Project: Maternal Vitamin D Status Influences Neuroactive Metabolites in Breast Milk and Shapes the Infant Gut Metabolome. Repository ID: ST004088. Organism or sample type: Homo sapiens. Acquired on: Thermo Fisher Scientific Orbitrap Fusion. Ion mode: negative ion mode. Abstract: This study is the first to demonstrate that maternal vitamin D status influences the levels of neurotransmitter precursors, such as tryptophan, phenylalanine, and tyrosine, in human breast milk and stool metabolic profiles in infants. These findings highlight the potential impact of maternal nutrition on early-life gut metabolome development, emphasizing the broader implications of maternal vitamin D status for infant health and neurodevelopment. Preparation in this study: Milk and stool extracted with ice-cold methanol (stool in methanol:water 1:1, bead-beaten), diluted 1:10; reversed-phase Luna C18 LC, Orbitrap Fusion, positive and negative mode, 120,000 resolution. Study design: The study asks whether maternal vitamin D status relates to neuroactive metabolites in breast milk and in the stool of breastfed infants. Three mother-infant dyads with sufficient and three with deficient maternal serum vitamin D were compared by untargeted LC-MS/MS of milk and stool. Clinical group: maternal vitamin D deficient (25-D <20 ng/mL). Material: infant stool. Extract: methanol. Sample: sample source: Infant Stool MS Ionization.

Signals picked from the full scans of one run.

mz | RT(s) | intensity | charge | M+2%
144.992 | 727 | 2.0e4 | - | -
143.071 | 727 | 1.8e4 | - | -
328.151 | 727 | 6.1e4 | 1 | -
300.135 | 727 | 2.0e4 | 1 | -
293.114 | 728 | 1.0e5 | 1 | -
117.019 | 729 | 5.1e4 | - | -
121.029 | 729 | 4.2e4 | - | -
144.067 | 730 | 6.5e4 | - | -
516.177 | 730 | 2.8e4 | 1 | -
117.929 | 730 | 4.3e4 | - | -
557.260 | 730 | 2.6e4 | 1 | -
391.137 | 730 | 2.3e4 | 1 | -
202.071 | 730 | 1.8e4 | - | -
341.117 | 731 | 3.8e4 | 1 | 7
117.056 | 733 | 4.8e4 | - | -
421.183 | 733 | 2.4e4 | 1 | -
164.035 | 733 | 2.0e4 | - | -
349.010 | 733 | 1.7e4 | - | -
144.067 | 734 | 7.1e4 | - | -
117.019 | 734 | 6.0e4 | - | -
115.040 | 734 | 4.0e4 | - | -
129.056 | 734 | 9.4e4 | - | -
117.929 | 735 | 4.4e4 | - | -
116.072 | 735 | 2.7e4 | - | -
369.178 | 735 | 3.1e4 | 1 | -
280.083 | 735 | 3.0e4 | 1 | -
190.054 | 736 | 8.5e4 | - | -
112.986 | 736 | 6.1e4 | - | -
117.019 | 737 | 5.5e4 | - | -
227.104 | 737 | 2.7e4 | 1 | -
144.067 | 739 | 7.3e4 | - | -
215.056 | 739 | 1.9e4 | - | -
115.040 | 739 | 3.5e4 | - | -
121.029 | 739 | 3.5e4 | - | -
145.051 | 740 | 6.7e4 | - | -
117.019 | 741 | 5.9e4 | - | -
162.982 | 741 | 3.7e4 | - | -
179.035 | 741 | 2.2e4 | - | -
202.085 | 742 | 1.7e4 | - | -
427.234 | 743 | 1.8e4 | - | -
